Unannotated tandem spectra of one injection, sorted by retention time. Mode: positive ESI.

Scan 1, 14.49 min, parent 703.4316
81.0708: 6;
84.0819: 25;
86.0976: 77;
87.1010: 11;
89.0609: 25;
90.0637: 3;
95.0869: 10;
98.0608: 3;
109.1023: 3;
112.0776: 7;
121.1028: 4;
133.0880: 8;
153.1033: 3;
165.0571: 4;
184.0771: 10;
204.0206: 2;
205.0531: 17;
206.0559: 5;
276.1286: 29;
277.1313: 16;
292.2693: 25;
293.2723: 21;
306.2849: 100;
307.2882: 91;
316.2693: 6;
320.2637: 25;
321.2676: 21;
334.2798: 63;
335.2833: 69;
388.2916: 3;
405.3558: 9;
406.3579: 15

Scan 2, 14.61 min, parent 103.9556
58.0651: 31;
60.0807: 40;
62.9290: 100

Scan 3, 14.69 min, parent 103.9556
58.0651: 31;
60.0808: 43;
62.9290: 100

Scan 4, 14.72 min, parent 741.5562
84.0819: 5;
91.0553: 2;
93.0711: 4;
95.0868: 6;
98.0614: 29;
105.0707: 2;
107.0870: 3;
109.1027: 2;
112.0771: 3;
121.1029: 4;
126.0929: 3;
131.0510: 3;
133.1035: 3;
135.0461: 28;
140.1090: 5;
147.1194: 3;
154.1237: 2;
161.0621: 4;
175.0781: 3;
217.1988: 3;
290.2532: 3;
330.2846: 44;
342.2837: 3;
412.1978: 3;
412.2267: 3;
412.2921: 100

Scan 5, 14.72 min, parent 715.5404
84.0822: 3;
98.0538: 2;
98.0618: 17;
131.0516: 3;
135.0466: 17;
140.1097: 2;
152.0737: 4;
161.0628: 2;
175.0792: 3;
304.2091: 3;
304.2276: 6;
304.2704: 100;
412.1997: 2;
412.2269: 3;
412.2938: 64

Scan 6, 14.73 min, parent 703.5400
81.0346: 7;
81.0709: 19;
83.0868: 4;
84.0819: 6;
86.0975: 9;
89.0608: 18;
91.0555: 7;
93.0711: 14;
95.0868: 15;
98.0613: 21;
98.0976: 3;
105.0714: 6;
107.0869: 8;
109.1027: 9;
117.0714: 3;
119.0872: 5;
121.1029: 7;
123.1184: 3;
131.0878: 4;
133.0879: 8;
133.1030: 4;
135.0461: 21;
135.1189: 6;
143.0879: 3;
145.1035: 6;
147.1192: 7;
149.1346: 3;
161.1348: 4;
171.1196: 7;
292.2690: 76;
304.2277: 4;
304.2690: 100;
335.2635: 10;
400.2919: 21;
412.2924: 42;
577.5303: 4

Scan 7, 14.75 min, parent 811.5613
98.0598: 9;
98.0964: 3;
131.0493: 2;
135.0441: 22;
161.0594: 3;
175.0766: 3;
290.2486: 3;
400.2849: 28;
412.2846: 100

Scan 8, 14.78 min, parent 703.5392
81.0345: 7;
81.0710: 23;
83.0501: 5;
83.0867: 9;
84.0817: 4;
86.0975: 13;
87.0450: 5;
89.0608: 38;
90.0640: 6;
91.0553: 8;
93.0711: 19;
95.0502: 5;
95.0868: 26;
97.1022: 4;
98.0614: 10;
98.0978: 8;
105.0711: 7;
107.0871: 8;
109.1027: 12;
119.0868: 6;
121.1029: 10;
131.0870: 5;
133.0880: 16;
133.1031: 5;
134.0912: 5;
135.0462: 8;
135.1181: 5;
145.1028: 5;
147.1192: 10;
161.1349: 5;
171.1196: 7;
183.0440: 5;
304.2691: 100;
335.2634: 9;
400.2920: 44;
577.5230: 5

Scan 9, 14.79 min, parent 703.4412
81.0710: 35;
83.0867: 15;
84.0819: 14;
86.0971: 10;
87.0451: 11;
89.0608: 100;
90.0643: 15;
91.0551: 9;
93.0708: 12;
95.0868: 49;
97.1025: 15;
98.0615: 17;
105.0710: 6;
107.0869: 7;
109.1025: 18;
121.1029: 14;
123.1182: 7;
133.0880: 45;
134.0902: 11;
135.0460: 17;
135.1184: 13;
147.1187: 9;
151.0298: 5;
177.1153: 6;
183.0449: 10;
184.0759: 9;
292.2687: 30;
304.2686: 71;
400.2924: 41;
401.2300: 7;
401.2883: 6;
412.2920: 79;
436.0607: 6;
577.5298: 17

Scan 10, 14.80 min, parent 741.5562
84.0818: 15;
95.0867: 3;
98.0614: 29;
109.1026: 2;
121.1029: 4;
126.0933: 4;
135.0462: 26;
140.1088: 3;
161.0624: 5;
191.1825: 2;
217.1994: 3;
259.2096: 2;
290.2537: 4;
330.2374: 2;
330.2846: 69;
341.2171: 12;
343.2325: 6;
412.1953: 3;
412.2272: 3;
412.2922: 100

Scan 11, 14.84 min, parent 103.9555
58.0651: 32;
60.0807: 49;
62.9290: 100

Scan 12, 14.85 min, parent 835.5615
98.0606: 3;
112.0763: 4;
135.0449: 17;
161.0609: 2;
290.2508: 3;
341.2140: 11;
343.2295: 3;
412.2886: 100;
424.2888: 16

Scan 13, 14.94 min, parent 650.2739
235.0615: 6;
276.1248: 5;
306.1355: 4;
434.2113: 33;
435.2157: 4;
447.2206: 11;
448.2290: 4;
460.2264: 4;
461.1973: 8;
462.2415: 16;
463.2178: 7;
466.2023: 7;
473.2002: 12;
474.2066: 21;
487.2165: 5;
488.2217: 14;
489.1940: 62;
490.2004: 17;
491.2095: 31;
501.1942: 4;
503.2109: 5;
506.2325: 10;
515.2101: 5;
516.2167: 39;
517.2249: 91;
527.2064: 5;
531.2039: 5;
535.2009: 11;
545.2222: 4;
549.2149: 10;
550.2233: 7;
563.2666: 100;
563.3682: 4;
573.2507: 23;
590.2555: 6;
591.2620: 55

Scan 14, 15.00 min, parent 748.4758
95.0868: 6;
109.0657: 2;
109.1027: 3;
111.0456: 9;
123.1186: 3;
125.0614: 3;
135.1190: 3;
137.0618: 50;
137.1338: 2;
147.1192: 5;
149.0984: 4;
161.0992: 4;
163.1145: 3;
165.0937: 3;
175.1143: 5;
179.1093: 3;
193.1257: 3;
203.1824: 11;
205.1977: 2;
213.1676: 5;
221.1941: 3;
231.1784: 19;
241.1630: 3;
249.1892: 20;
277.1315: 3;
277.1848: 100;
282.2847: 3;
295.1956: 3;
313.2794: 14;
320.2274: 9;
351.2230: 6;
589.4566: 10

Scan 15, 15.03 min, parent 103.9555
56.0494: 5;
58.0650: 34;
60.0807: 52;
62.9289: 100

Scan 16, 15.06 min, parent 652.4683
98.0602: 17;
99.0635: 2;
165.0549: 5;
205.0499: 43;
206.0534: 16;
231.0657: 11;
232.0691: 5;
276.1235: 100;
277.1267: 62;
302.1391: 14;
303.1423: 13;
306.2797: 4;
307.2820: 4;
332.2946: 30;
333.2979: 37;
466.2642: 2;
509.3421: 4;
537.3372: 3

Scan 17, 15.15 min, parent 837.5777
98.0962: 3;
112.0752: 5;
135.0436: 17;
292.2646: 3;
339.1943: 5;
341.2089: 3;
414.2994: 17;
424.2845: 100;
502.4099: 2

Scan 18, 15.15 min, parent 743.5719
84.0820: 5;
93.0710: 3;
95.0864: 3;
98.0613: 27;
107.0502: 3;
107.0868: 2;
109.1020: 3;
121.1025: 3;
133.0663: 3;
135.0460: 15;
140.1082: 2;
147.0823: 4;
184.0760: 2;
191.1808: 2;
195.0059: 24;
217.1984: 3;
235.0643: 4;
259.2097: 5;
292.2682: 3;
330.2382: 4;
330.2845: 100;
414.3079: 37

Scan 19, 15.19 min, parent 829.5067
95.0857: 5;
103.8504: 6;
135.0442: 34;
135.1759: 6;
136.0469: 15;
153.1300: 7;
176.1880: 8;
293.2688: 13;
333.2039: 13;
414.3011: 51;
415.3056: 100;
416.3067: 42;
416.3625: 16;
519.2943: 83;
528.8287: 11;
551.2843: 62;
829.5093: 67

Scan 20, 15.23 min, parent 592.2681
433.2365: 2;
459.2172: 100;
460.2247: 27;
461.2331: 9;
487.2473: 4;
491.2437: 8;
492.2510: 9;
504.2462: 4;
505.2257: 7;
517.2217: 5;
519.2386: 19;
520.2471: 2;
532.2443: 11;
533.2539: 85;
549.2490: 3;
560.2424: 4;
577.2437: 6;
592.2670: 27

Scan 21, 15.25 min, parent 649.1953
205.0487: 2;
212.1181: 5;
212.1429: 7;
487.1064: 9;
488.1143: 4;
489.1580: 100;
501.1221: 2;
515.1362: 3;
516.1428: 23;
517.1517: 9;
532.1765: 15;
548.1690: 2;
561.1776: 3;
589.1744: 82;
620.1559: 5

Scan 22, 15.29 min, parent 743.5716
84.0817: 5;
95.0136: 2;
95.0870: 5;
98.0540: 10;
98.0620: 75;
99.0588: 3;
99.0650: 7;
103.0562: 3;
114.0933: 2;
126.0939: 4;
131.0520: 7;
135.0470: 54;
136.0502: 10;
140.1094: 6;
154.1252: 5;
161.0621: 6;
175.0775: 3;
229.1259: 4;
306.2869: 82;
307.2899: 67;
325.2250: 3;
326.2237: 3;
367.2322: 3;
438.3109: 65;
439.2396: 7;
439.3142: 100

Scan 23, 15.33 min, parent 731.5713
84.0819: 5;
86.0975: 11;
98.0613: 7;
98.0978: 2;
112.0773: 5;
135.0461: 9;
306.2238: 3;
306.2422: 5;
306.2846: 100;
426.3079: 47

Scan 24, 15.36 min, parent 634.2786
119.0456: 2;
205.0492: 6;
237.1019: 3;
276.1234: 5;
277.1255: 4;
302.1408: 2;
321.9896: 2;
329.2628: 2;
359.3081: 2;
438.1440: 3;
441.1673: 8;
445.2019: 5;
473.1961: 66;
474.2049: 12;
475.2110: 9;
487.2124: 7;
488.2196: 3;
501.1945: 13;
502.2371: 4;
505.2227: 4;
515.2067: 3;
519.2030: 3;
529.2186: 3;
531.2330: 3;
533.2175: 69;
547.2415: 8;
556.2046: 2;
559.2327: 5;
574.2543: 15;
575.1589: 3;
575.2636: 100;
575.3685: 3;
591.2590: 3;
602.2501: 17;
619.2588: 3;
634.2799: 6

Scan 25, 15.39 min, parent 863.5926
98.0595: 10;
98.0960: 5;
135.0436: 36;
161.0594: 9;
171.9332: 2;
173.0594: 2;
175.0754: 4;
185.0605: 2;
229.2357: 2;
313.2155: 3;
316.2618: 3;
339.2316: 4;
341.2093: 7;
367.2260: 14;
369.2428: 5;
426.3002: 76;
438.3000: 100

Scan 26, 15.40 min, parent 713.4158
98.0613: 12;
135.0458: 8;
152.0729: 100;
205.0522: 4;
223.1480: 77;
276.1262: 7;
311.2976: 4;
382.2438: 11

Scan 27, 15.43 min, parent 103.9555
58.0650: 29;
60.0806: 65;
62.9289: 100;
85.0265: 4

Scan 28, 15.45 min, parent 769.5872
98.0597: 7;
135.0437: 21;
161.0593: 5;
175.0389: 2;
316.2631: 4;
332.2937: 2;
339.2310: 6;
367.2260: 17;
369.2418: 5;
438.2998: 100

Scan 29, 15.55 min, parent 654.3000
494.1520: 27;
504.2478: 10;
521.1367: 10;
522.1461: 5;
522.2552: 6;
537.1696: 4;
548.2371: 4;
565.2437: 14;
566.1444: 3;
566.2472: 100;
566.3519: 2;
594.1679: 51;
608.2645: 3;
654.3069: 2

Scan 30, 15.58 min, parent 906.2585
114.0732: 4;
149.0447: 55;
167.0553: 20;
221.0845: 57;
225.0428: 41;
227.0221: 14;
229.0007: 3;
239.0948: 36;
268.9781: 16;
281.0512: 36;
283.0307: 3;
285.0098: 55;
299.0617: 63;
303.0212: 3;
305.9801: 6;
324.9861: 6;
326.9673: 4;
341.0175: 42;
342.9975: 4;
344.9758: 15;
355.0689: 50;
358.9759: 2;
359.0276: 100;
359.0806: 3;
400.9840: 8;
415.0367: 9;
418.9947: 17;
429.0893: 3;
460.9497: 2

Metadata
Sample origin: Piper
Acquired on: Orbitrap ID-X
Preparation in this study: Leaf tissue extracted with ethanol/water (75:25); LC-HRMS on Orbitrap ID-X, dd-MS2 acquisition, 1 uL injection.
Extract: ethanol/water 75:25
Method: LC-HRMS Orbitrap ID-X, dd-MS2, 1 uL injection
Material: leaf
Study: Piper Plants LC-HRMS Screening
